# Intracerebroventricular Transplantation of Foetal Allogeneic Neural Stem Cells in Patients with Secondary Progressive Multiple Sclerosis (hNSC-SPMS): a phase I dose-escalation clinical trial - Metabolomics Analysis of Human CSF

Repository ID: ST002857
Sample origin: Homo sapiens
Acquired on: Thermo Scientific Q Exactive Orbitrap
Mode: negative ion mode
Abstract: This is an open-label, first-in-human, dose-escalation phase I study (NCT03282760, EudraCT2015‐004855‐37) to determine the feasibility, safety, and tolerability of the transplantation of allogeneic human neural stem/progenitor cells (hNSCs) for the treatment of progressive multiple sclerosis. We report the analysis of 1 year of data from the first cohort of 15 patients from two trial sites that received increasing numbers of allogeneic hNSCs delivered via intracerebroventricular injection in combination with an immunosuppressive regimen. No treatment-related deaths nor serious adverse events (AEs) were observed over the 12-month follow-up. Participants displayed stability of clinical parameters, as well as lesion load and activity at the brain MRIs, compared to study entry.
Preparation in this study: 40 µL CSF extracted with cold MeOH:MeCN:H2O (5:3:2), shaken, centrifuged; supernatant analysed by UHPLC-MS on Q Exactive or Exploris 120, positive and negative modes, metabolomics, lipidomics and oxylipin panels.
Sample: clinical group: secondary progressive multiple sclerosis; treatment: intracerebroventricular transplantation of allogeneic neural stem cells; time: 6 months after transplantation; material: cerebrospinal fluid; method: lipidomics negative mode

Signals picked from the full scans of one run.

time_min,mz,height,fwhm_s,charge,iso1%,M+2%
2.19,196.1086,1.8e4,7,-,-,-
2.20,746.1377,3.7e4,1,-,-,-
2.20,168.0657,1.9e4,7,-,-,-
2.20,229.1087,1.7e4,3,-,-,-
2.21,148.0758,6.9e4,57,-,-,-
2.21,284.9742,4.8e4,2,-,-,-
2.21,198.1129,3.6e4,9,-,-,-
2.21,464.0588,3.3e4,8,-,-,-
2.21,217.0390,3.1e4,44,-,-,-
2.21,165.1017,2.9e4,17,-,-,-
2.22,511.0068,4.7e4,6,-,-,-
2.22,305.2159,3.7e4,7,-,-,-
2.22,168.0189,3.3e4,9,-,-,-
2.22,219.1135,2.8e4,40,-,-,-
2.22,132.0443,2.1e4,10,-,-,-
2.23,223.1217,1.2e5,6,-,-,-
2.23,221.0487,1.0e5,4,-,-,-
2.23,140.0706,9.9e4,43,-,-,-
2.23,335.5739,9.6e4,4,-,-,-
2.23,206.9964,7.8e4,4,-,-,-
2.23,509.1189,7.4e4,7,-,-,-
2.23,223.6762,7.2e4,4,-,-,-
2.23,302.0058,7.2e4,3,-,-,-
2.23,321.0628,6.3e4,4,-,-,-
2.23,261.0418,5.7e4,3,-,-,-
2.23,285.0651,5.3e4,5,-,-,-
2.23,224.6757,3.8e4,5,-,-,-
2.23,501.0871,3.5e4,3,-,-,-
2.23,162.8926,2.9e4,3,-,-,-
2.23,151.9873,2.6e4,6,-,-,-
2.24,222.9327,7.6e4,4,-,-,-
2.24,524.0622,7.6e4,4,-,-,-
2.24,202.0290,4.6e4,10,-,-,-
2.24,186.1129,3.5e4,13,-,-,-
2.24,136.9719,3.5e4,4,-,-,-
2.24,527.0203,3.4e4,7,-,-,-
2.24,167.0898,2.5e4,32,-,-,-
2.24,172.9933,2.4e4,5,-,-,-
2.24,169.0161,2.1e4,5,-,-,-
2.25,137.0709,9.0e4,59,-,-,-
2.25,317.0724,6.7e4,4,-,-,-
2.25,225.1854,4.2e4,9,-,-,-
2.25,210.1130,2.5e4,16,-,-,-
2.25,125.0708,2.4e4,16,-,-,-
2.26,389.8788,1.1e5,6,1,39,-
2.26,157.1224,8.6e4,52,-,-,-
2.26,299.2592,8.0e4,17,-,-,-
2.26,337.2055,4.2e4,3,-,-,-
2.26,596.1021,3.9e4,8,-,-,-
2.26,420.0513,3.6e4,5,-,-,-
2.27,191.0821,2.3e4,4,-,-,-
2.27,156.0657,1.9e4,3,-,-,-
2.27,255.1962,3.4e4,5,-,-,-
2.27,192.1138,3.4e4,11,-,-,-
2.27,216.1237,2.7e4,41,-,-,-
2.27,196.0974,2.4e4,3,-,-,-
2.28,179.0818,2.9e4,3,-,-,-
2.28,279.1717,2.8e4,4,-,-,-
2.28,133.0495,1.9e4,5,-,-,-
2.28,307.1949,1.8e4,2,-,-,-
2.29,297.2436,1.1e5,12,-,-,-
2.29,391.0198,7.2e4,3,-,-,-
2.29,432.3052,7.0e4,11,-,-,-
2.29,179.0558,3.7e4,3,-,-,-
2.29,214.1890,2.5e4,2,-,-,-
2.30,509.0828,6.5e4,6,-,-,-
2.30,450.0618,5.6e4,9,-,-,-
2.30,208.1084,3.0e4,4,-,-,-
2.30,239.1401,2.8e4,7,-,-,-
2.30,169.0160,2.0e4,5,-,-,-
2.30,433.1024,1.1e5,6,-,-,-
2.30,140.0705,9.0e4,31,-,-,-
2.30,228.1601,7.1e4,21,-,-,-
2.30,211.0459,6.5e4,6,-,-,-
2.30,193.0977,4.4e4,14,-,-,-
2.30,170.0814,3.0e4,21,-,-,-
2.30,134.0460,2.1e4,8,-,-,-
2.31,152.9671,1.1e5,6,-,-,-
2.31,423.0738,1.1e5,5,1,31,-
2.31,247.0312,7.8e4,4,-,-,-
2.31,179.0193,6.4e4,6,-,-,-
2.31,169.0336,6.2e4,5,-,-,-
2.31,153.0021,5.2e4,5,-,-,-
2.31,133.9847,5.2e4,6,-,-,-
2.31,184.0972,4.1e4,27,-,-,-
2.31,239.2012,4.0e4,2,-,-,-
2.31,526.0905,4.0e4,8,-,-,-
2.31,151.9873,3.8e4,5,-,-,-
2.31,225.1241,3.2e4,4,-,-,-
2.31,224.1286,2.7e4,4,-,-,-
2.31,173.1174,2.5e4,3,-,-,-
2.32,225.0615,1.2e5,4,-,-,-
2.32,469.0874,1.2e5,5,-,-,-
2.32,193.0351,8.6e4,4,-,-,-
2.32,147.0292,6.7e4,5,-,-,-
2.32,207.0873,6.4e4,7,-,-,-
2.32,470.0881,6.2e4,5,-,-,-
2.32,135.0471,6.1e4,3,-,-,-
2.32,377.0391,5.7e4,23,-,-,-
2.32,360.9725,5.0e4,8,-,-,-
